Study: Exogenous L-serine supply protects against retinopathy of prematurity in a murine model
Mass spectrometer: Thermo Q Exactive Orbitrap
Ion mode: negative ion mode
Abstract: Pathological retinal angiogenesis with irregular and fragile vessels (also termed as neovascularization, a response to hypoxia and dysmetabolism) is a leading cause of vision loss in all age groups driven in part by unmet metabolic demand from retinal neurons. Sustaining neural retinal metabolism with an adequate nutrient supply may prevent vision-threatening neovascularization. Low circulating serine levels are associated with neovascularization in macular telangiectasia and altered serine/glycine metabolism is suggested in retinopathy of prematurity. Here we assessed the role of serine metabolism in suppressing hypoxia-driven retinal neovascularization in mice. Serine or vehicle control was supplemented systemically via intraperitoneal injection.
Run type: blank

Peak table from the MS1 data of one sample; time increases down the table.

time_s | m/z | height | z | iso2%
515 | 105.0180 | 1.3e4 | - | -
518 | 203.8330 | 2.3e4 | - | -
518 | 167.0196 | 1.3e4 | - | -
518 | 148.0423 | 1.2e4 | - | -
518 | 95.9843 | 7.4e3 | - | -
518 | 221.9346 | 6.2e3 | - | -
520 | 205.8311 | 2.0e4 | - | -
520 | 134.0457 | 1.3e4 | - | -
520 | 147.0298 | 1.0e4 | - | -
520 | 311.2944 | 6.2e3 | - | -
521 | 94.9629 | 1.9e4 | - | -
521 | 107.0153 | 7.9e3 | - | -
521 | 226.0832 | 5.6e3 | - | -
522 | 225.7944 | 2.8e4 | - | -
522 | 93.0446 | 1.6e4 | - | -
525 | 137.0342 | 3.4e4 | - | -
525 | 212.9271 | 1.2e4 | - | -
525 | 364.8879 | 1.1e4 | - | -
525 | 293.0273 | 9.2e3 | - | -
525 | 222.9666 | 7.3e3 | - | -
525 | 366.8847 | 6.7e3 | - | -
525 | 243.0262 | 6.6e3 | - | -
525 | 204.9334 | 6.5e3 | - | -
526 | 92.9268 | 3.1e4 | - | -
526 | 252.9773 | 2.2e4 | - | -
526 | 96.9684 | 2.1e4 | - | -
526 | 94.9238 | 2.0e4 | - | -
526 | 241.0292 | 1.6e4 | - | -
526 | 224.8021 | 1.6e4 | - | -
526 | 220.9696 | 1.5e4 | - | -
526 | 230.9151 | 1.2e4 | - | -
526 | 319.0064 | 1.1e4 | - | -
526 | 268.9002 | 9.9e3 | - | -
526 | 226.8001 | 9.7e3 | - | -
526 | 215.0314 | 8.0e3 | - | -
526 | 98.9655 | 5.9e3 | - | -
528 | 138.8587 | 1.9e4 | - | -
528 | 121.9981 | 1.6e4 | - | -
528 | 287.9103 | 1.4e4 | - | -
528 | 232.9123 | 7.2e3 | - | -
529 | 94.9963 | 1.7e4 | - | -
529 | 193.0128 | 9.0e3 | - | -
529 | 107.0553 | 6.6e3 | - | -
529 | 289.9074 | 6.0e3 | - | -
532 | 163.1113 | 7.9e3 | - | -
532 | 227.7923 | 6.9e3 | - | -
533 | 103.0023 | 6.2e3 | - | -
535 | 216.8289 | 3.1e4 | - | -
536 | 163.0233 | 1.6e4 | - | -
537 | 218.8268 | 7.1e3 | - | -
537 | 99.9244 | 6.1e3 | - | -
539 | 134.0457 | 1.3e4 | - | -
540 | 216.9204 | 8.6e3 | - | -
540 | 183.0102 | 7.2e3 | - | -
540 | 103.9975 | 5.9e3 | - | -
542 | 276.9305 | 6.7e3 | - | -
543 | 149.0455 | 1.6e4 | - | -
543 | 370.8674 | 1.0e4 | - | -
543 | 195.9380 | 9.8e3 | - | -
543 | 353.2143 | 5.9e3 | - | -
543 | 154.9805 | 5.8e3 | - | -
544 | 94.9629 | 2.0e4 | - | -
544 | 106.0598 | 8.7e3 | - | -
544 | 119.0396 | 6.6e3 | - | -
544 | 332.8828 | 6.4e3 | - | -
546 | 196.9352 | 6.4e3 | - | -
547 | 136.8618 | 2.0e4 | - | -
547 | 187.0613 | 1.2e4 | - | -
547 | 117.0192 | 7.3e3 | - | -
549 | 173.0455 | 8.4e3 | - | -
551 | 78.9656 | 2.6e4 | - | -
551 | 304.0651 | 2.0e4 | - | -
551 | 283.0299 | 9.7e3 | - | -
551 | 344.0575 | 9.0e3 | - | -
551 | 320.0390 | 7.6e3 | - | -
551 | 293.1782 | 6.3e3 | - | -
551 | 136.9899 | 5.8e3 | - | -
553 | 150.0406 | 8.9e3 | - | -
554 | 211.0000 | 3.0e4 | - | -
554 | 203.8675 | 3.0e4 | - | -
554 | 86.0316 | 7.2e3 | - | -
556 | 271.0561 | 7.7e3 | - | -
556 | 277.1433 | 7.1e3 | - | -
557 | 175.0612 | 1.7e4 | - | -
557 | 149.0454 | 1.5e4 | - | -
557 | 187.0611 | 1.4e4 | - | -
557 | 161.0454 | 1.2e4 | - | -
557 | 323.1674 | 6.8e3 | - | -
557 | 84.9499 | 6.4e3 | - | -
558 | 173.0804 | 1.8e4 | - | -
558 | 136.0318 | 7.2e3 | - | -
560 | 136.8617 | 1.2e4 | - | -
560 | 218.9749 | 1.1e4 | - | -
560 | 197.0206 | 6.8e3 | - | -
561 | 207.8285 | 2.7e4 | - | -
561 | 313.9297 | 1.7e4 | - | -
561 | 95.9747 | 1.6e4 | - | -
561 | 294.8869 | 9.8e3 | - | -
561 | 106.0202 | 8.3e3 | - | -
561 | 341.2051 | 6.9e3 | - | -
562 | 94.9623 | 2.4e4 | - | -
564 | 172.9151 | 1.4e4 | - | -
565 | 172.9160 | 1.3e4 | - | -
565 | 76.9567 | 5.8e3 | - | -
567 | 173.0076 | 7.8e3 | - | -
567 | 159.8853 | 6.2e3 | - | -
567 | 116.8985 | 6.2e3 | - | -
568 | 134.0457 | 1.4e4 | - | -
568 | 172.9984 | 1.2e4 | - | -
568 | 159.0080 | 1.1e4 | - | -
568 | 296.7619 | 1.0e4 | - | -
568 | 292.7660 | 1.0e4 | - | -
568 | 119.0395 | 7.5e3 | - | -
569 | 178.9823 | 2.7e4 | - | -
569 | 94.9626 | 2.3e4 | - | -
569 | 118.9918 | 8.2e3 | - | -
571 | 205.8657 | 3.1e4 | - | -
571 | 250.9051 | 1.4e4 | - | -
571 | 72.9918 | 1.2e4 | - | -
571 | 334.9371 | 8.3e3 | - | -
571 | 95.9843 | 7.1e3 | - | -
572 | 227.0344 | 7.9e3 | - | -
572 | 342.9966 | 7.2e3 | - | -
574 | 254.9054 | 1.0e4 | - | -
574 | 353.2143 | 5.7e3 | - | -
575 | 179.0546 | 3.1e4 | - | -
575 | 245.0419 | 7.1e3 | - | -
575 | 312.8977 | 6.3e3 | - | -
576 | 94.9957 | 2.3e4 | - | -
576 | 188.9379 | 1.9e4 | - | -
576 | 256.9131 | 5.7e3 | - | -
578 | 147.0283 | 1.4e4 | - | -
579 | 78.3859 | 5.7e3 | - | -
580 | 210.9124 | 2.7e4 | - | -
580 | 149.0455 | 1.6e4 | - | -
583 | 262.9166 | 1.2e4 | - | -
583 | 137.0230 | 1.1e4 | - | -
583 | 115.9382 | 7.0e3 | - | -
585 | 189.0769 | 1.7e4 | - | -
585 | 175.0606 | 1.5e4 | - | -
585 | 186.9998 | 1.2e4 | - | -
585 | 187.0611 | 1.1e4 | - | -
585 | 174.0658 | 9.4e3 | - | -
585 | 146.9644 | 9.3e3 | - | -
585 | 106.0203 | 8.8e3 | - | -
585 | 238.8995 | 8.1e3 | - | -
585 | 77.0380 | 6.8e3 | - | -
585 | 207.8640 | 6.7e3 | - | -
586 | 165.0550 | 1.8e4 | - | -
586 | 331.0705 | 1.5e4 | - | -
586 | 216.9205 | 9.4e3 | - | -
587 | 139.9830 | 2.1e4 | - | -
589 | 94.9627 | 2.4e4 | - | -
589 | 148.0614 | 2.2e4 | - | -
589 | 192.9018 | 1.2e4 | - | -
590 | 176.9278 | 1.6e4 | - | -
590 | 112.9842 | 5.9e3 | - | -
590 | 128.9379 | 5.8e3 | - | -
592 | 94.9958 | 2.4e4 | - | -
592 | 202.0471 | 2.2e4 | - | -
592 | 116.0703 | 1.7e4 | - | -
592 | 293.8899 | 1.5e4 | - | -
592 | 172.9971 | 1.2e4 | - | -
592 | 154.9810 | 7.3e3 | - | -
593 | 149.0454 | 1.3e4 | - | -
593 | 354.0305 | 1.1e4 | - | -
593 | 283.8001 | 9.2e3 | - | -
593 | 242.0398 | 7.0e3 | - | -
594 | 311.9004 | 1.0e4 | - | -
594 | 115.0387 | 8.9e3 | - | -
596 | 190.0924 | 2.0e4 | - | -
596 | 218.0211 | 9.5e3 | - | -
597 | 94.9623 | 2.4e4 | - | -
598 | 213.0156 | 9.4e3 | - | -
598 | 118.9921 | 7.6e3 | - | -
598 | 154.9107 | 7.6e3 | - | -
600 | 149.0454 | 1.9e4 | - | -
600 | 172.9152 | 1.4e4 | - | -
600 | 173.0439 | 9.4e3 | - | -
601 | 108.0190 | 2.6e4 | - | -
601 | 107.0237 | 1.9e4 | - | -
601 | 140.0451 | 6.2e3 | - | -
602 | 94.9959 | 2.4e4 | - | -
602 | 95.9843 | 5.9e3 | - | -
604 | 308.0974 | 8.7e3 | - | -
604 | 226.9492 | 7.9e3 | - | -
604 | 116.8984 | 5.7e3 | - | -
604 | 337.1831 | 5.6e3 | - | -
605 | 173.0451 | 7.7e3 | - | -
605 | 84.7146 | 6.3e3 | - | -
607 | 233.9229 | 3.3e4 | - | -
608 | 234.9201 | 2.1e4 | - | -
608 | 197.9962 | 7.1e3 | - | -
608 | 227.1038 | 6.0e3 | - | -
608 | 135.9695 | 5.8e3 | - | -
609 | 134.0456 | 2.8e4 | - | -
609 | 138.9400 | 8.7e3 | - | -
609 | 300.9030 | 6.5e3 | - | -
611 | 162.0658 | 2.7e4 | - | -
611 | 120.0189 | 2.6e4 | - | -
611 | 149.0454 | 2.3e4 | - | -
611 | 216.0877 | 2.0e4 | - | -
611 | 160.0501 | 1.8e4 | - | -
611 | 146.0345 | 1.7e4 | - | -
611 | 225.0881 | 1.6e4 | - | -
611 | 184.0614 | 1.6e4 | - | -
611 | 158.0457 | 1.4e4 | - | -
611 | 185.0819 | 1.3e4 | - | -
611 | 200.0927 | 1.3e4 | - | -
611 | 201.0768 | 1.3e4 | - | -
611 | 156.0552 | 1.2e4 | - | -
611 | 183.0662 | 1.2e4 | - | -
611 | 161.0818 | 1.2e4 | - | -
611 | 214.0720 | 1.2e4 | - | -
611 | 203.0924 | 1.1e4 | - | -
611 | 160.0613 | 1.1e4 | - | -
611 | 174.0770 | 1.1e4 | - | -
611 | 243.0987 | 9.9e3 | - | -
611 | 200.0563 | 8.6e3 | - | -
611 | 151.0611 | 8.4e3 | - | -
611 | 164.0643 | 8.3e3 | - | -
611 | 237.0881 | 8.3e3 | - | -
611 | 164.0451 | 7.9e3 | - | -
611 | 199.0723 | 7.5e3 | - | -
611 | 108.0319 | 7.4e3 | - | -
611 | 255.0989 | 7.1e3 | - | -
611 | 368.0362 | 6.6e3 | - | -
611 | 170.0457 | 6.2e3 | - | -
611 | 197.0561 | 5.7e3 | - | -
612 | 134.0345 | 3.6e4 | - | -
612 | 90.0085 | 3.6e4 | - | -
612 | 202.0720 | 2.0e4 | - | -
612 | 173.0818 | 1.7e4 | - | -
612 | 187.0612 | 1.7e4 | - | -
612 | 135.0298 | 1.0e4 | - | -
612 | 188.0563 | 1.0e4 | - | -
612 | 135.0549 | 9.7e3 | - | -
612 | 108.0553 | 8.9e3 | - | -
612 | 169.0505 | 7.1e3 | - | -
612 | 119.0395 | 6.9e3 | - | -
612 | 143.0348 | 6.9e3 | - | -
612 | 176.0815 | 6.6e3 | - | -
612 | 187.0724 | 6.4e3 | - | -
612 | 243.0611 | 5.7e3 | - | -
613 | 106.0596 | 1.2e4 | - | -
613 | 193.0717 | 7.5e3 | - | -
613 | 218.1034 | 6.6e3 | - | -
613 | 101.0051 | 6.1e3 | - | -
615 | 191.0545 | 2.1e4 | - | -
615 | 116.0240 | 1.4e4 | - | -
615 | 210.0771 | 1.3e4 | - | -
615 | 172.9162 | 1.2e4 | - | -
615 | 201.0880 | 5.7e3 | - | -
616 | 175.0612 | 2.8e4 | - | -
616 | 189.0769 | 2.4e4 | - | -
616 | 172.0614 | 2.3e4 | - | -
616 | 161.0455 | 1.2e4 | - | -
616 | 162.0771 | 1.1e4 | - | -
616 | 142.0396 | 9.8e3 | - | -
616 | 229.0831 | 9.6e3 | - | -
616 | 117.0192 | 8.4e3 | - | -
616 | 178.0607 | 7.1e3 | - | -
616 | 199.0611 | 6.7e3 | - | -
616 | 132.0382 | 5.9e3 | - | -
616 | 241.0830 | 5.8e3 | - | -
616 | 188.0925 | 5.7e3 | - | -
618 | 182.0458 | 5.7e3 | - | -
619 | 94.9958 | 2.4e4 | - | -
619 | 188.9642 | 1.4e4 | - | -
619 | 112.0390 | 1.3e4 | - | -
619 | 172.9981 | 1.2e4 | - | -
619 | 76.9809 | 6.8e3 | - | -
620 | 175.0612 | 2.5e4 | - | -
620 | 181.0127 | 2.3e4 | - | -
620 | 149.0455 | 1.8e4 | - | -
620 | 173.0455 | 9.8e3 | - | -
620 | 152.0450 | 9.1e3 | - | -
622 | 197.9924 | 1.9e4 | - | -
622 | 204.0876 | 1.1e4 | - | -
622 | 175.9528 | 6.6e3 | - | -
623 | 118.9925 | 6.7e3 | - | -
623 | 154.9117 | 5.6e3 | - | -
624 | 134.0457 | 1.6e4 | - | -
624 | 159.0288 | 8.3e3 | - | -
626 | 262.9926 | 7.2e3 | - | -
627 | 109.0030 | 6.0e3 | - | -
629 | 382.0993 | 1.0e4 | - | -
630 | 94.9622 | 2.4e4 | - | -
630 | 130.0495 | 1.6e4 | - | -
630 | 383.1130 | 9.8e3 | - | -
630 | 114.0182 | 6.7e3 | - | -
633 | 175.0611 | 1.9e4 | - | -
633 | 169.0505 | 7.3e3 | - | -
633 | 158.0345 | 6.4e3 | - | -
634 | 194.9954 | 1.6e4 | - | -
634 | 210.0771 | 1.2e4 | - | -
634 | 89.0132 | 1.2e4 | - | -
634 | 606.0726 | 8.6e3 | - | -
636 | 205.0703 | 1.4e4 | - | -
636 | 106.0202 | 8.0e3 | - | -
636 | 76.9567 | 5.8e3 | - | -
637 | 234.9310 | 2.0e4 | - | -
637 | 134.0457 | 1.3e4 | - | -
637 | 312.8977 | 7.2e3 | - | -
637 | 118.9925 | 6.9e3 | - | -
637 | 228.9569 | 5.8e3 | - | -
637 | 341.2052 | 5.7e3 | - | -
638 | 156.9535 | 1.8e4 | - | -
638 | 244.9598 | 1.5e4 | - | -
638 | 114.9004 | 1.4e4 | - | -
638 | 177.0389 | 1.3e4 | - | -
638 | 304.9266 | 1.1e4 | - | -
638 | 223.7971 | 9.8e3 | - | -
638 | 144.9740 | 7.2e3 | - | -
638 | 182.9299 | 6.4e3 | - | -
638 | 204.9382 | 6.2e3 | - | -
640 | 206.8360 | 9.0e3 | - | -
640 | 306.0753 | 7.1e3 | - | -
640 | 178.9614 | 5.7e3 | - | -
641 | 161.0440 | 3.2e4 | - | -
641 | 145.0505 | 2.9e4 | - | -
641 | 131.0349 | 2.6e4 | - | -
641 | 101.0231 | 1.7e4 | - | -
641 | 260.8786 | 8.7e3 | - | -
641 | 189.0766 | 8.4e3 | - | -
641 | 310.8764 | 8.3e3 | - | -
641 | 182.9954 | 7.7e3 | - | -
641 | 228.9141 | 6.9e3 | - | -
641 | 119.0395 | 6.5e3 | - | -
641 | 149.0453 | 6.0e3 | - | -
641 | 338.8588 | 6.0e3 | - | -
641 | 88.4894 | 5.9e3 | - | -
643 | 172.9276 | 1.4e4 | - | -
644 | 228.9305 | 1.8e4 | - | -
645 | 178.9326 | 1.2e4 | - | -
645 | 157.9876 | 5.8e3 | - | -
647 | 198.9897 | 1.5e4 | - | -
647 | 111.9696 | 1.3e4 | - | -
647 | 136.9351 | 1.1e4 | - | -
647 | 136.8617 | 8.4e3 | - | -
648 | 204.9119 | 3.4e4 | - | -
648 | 205.0703 | 2.7e4 | - | -
648 | 114.0547 | 2.3e4 | - | -
648 | 145.0127 | 1.8e4 | - | -
648 | 298.0226 | 1.2e4 | - | -
648 | 220.8859 | 1.2e4 | - | -
648 | 270.8794 | 7.6e3 | - | -
648 | 116.8985 | 6.9e3 | - | -
650 | 232.8945 | 9.3e3 | - | -
650 | 262.9062 | 6.6e3 | - | -
651 | 150.9456 | 7.3e3 | - | -
652 | 134.0457 | 1.2e4 | - | -
652 | 78.3851 | 6.1e3 | - | -
654 | 131.0349 | 3.2e4 | - | -
654 | 145.0505 | 2.9e4 | - | -
654 | 73.0282 | 1.0e4 | - | -
654 | 345.0094 | 9.4e3 | - | -
654 | 175.0612 | 7.4e3 | - | -
655 | 87.0075 | 3.5e4 | - | -
655 | 662.1004 | 2.6e4 | 1 | -
655 | 540.0523 | 2.1e4 | - | -
655 | 181.0702 | 2.0e4 | - | -
655 | 209.0288 | 1.3e4 | - | -
655 | 189.0768 | 7.7e3 | - | -
656 | 161.0075 | 1.3e4 | - | -
656 | 111.0074 | 1.2e4 | - | -
656 | 99.0075 | 8.1e3 | - | -
658 | 188.9642 | 1.4e4 | - | -
658 | 122.9661 | 1.2e4 | - | -
659 | 94.9627 | 2.3e4 | - | -
659 | 154.9814 | 7.5e3 | - | -
661 | 116.9582 | 2.5e4 | - | -
661 | 168.9472 | 8.5e3 | - | -
661 | 166.9559 | 6.2e3 | - | -
662 | 152.9848 | 2.8e4 | - | -
662 | 244.9045 | 1.7e4 | - | -
662 | 166.0607 | 5.7e3 | - | -
663 | 316.8768 | 7.8e3 | - | -
665 | 295.7688 | 1.0e4 | - | -
665 | 76.9565 | 7.0e3 | - | -
665 | 95.9844 | 6.7e3 | - | -
666 | 134.9717 | 3.4e4 | - | -
666 | 162.9586 | 2.5e4 | - | -
666 | 221.0293 | 2.3e4 | - | -
667 | 94.9623 | 2.4e4 | - | -
667 | 172.9152 | 1.7e4 | - | -
667 | 84.7148 | 6.4e3 | - | -
669 | 267.0710 | 1.8e4 | - | -
669 | 84.9499 | 6.7e3 | - | -
670 | 146.0757 | 1.2e4 | - | -
670 | 78.3859 | 6.0e3 | - | -
670 | 88.4899 | 5.7e3 | - | -
672 | 208.0189 | 2.4e4 | - | -
672 | 397.9870 | 1.4e4 | - | -
672 | 289.9649 | 1.1e4 | - | -
673 | 184.0004 | 3.3e4 | - | -
673 | 315.0797 | 3.0e4 | - | -
673 | 117.0179 | 2.7e4 | - | -
673 | 320.0097 | 2.4e4 | - | -
673 | 187.8650 | 2.0e4 | - | -
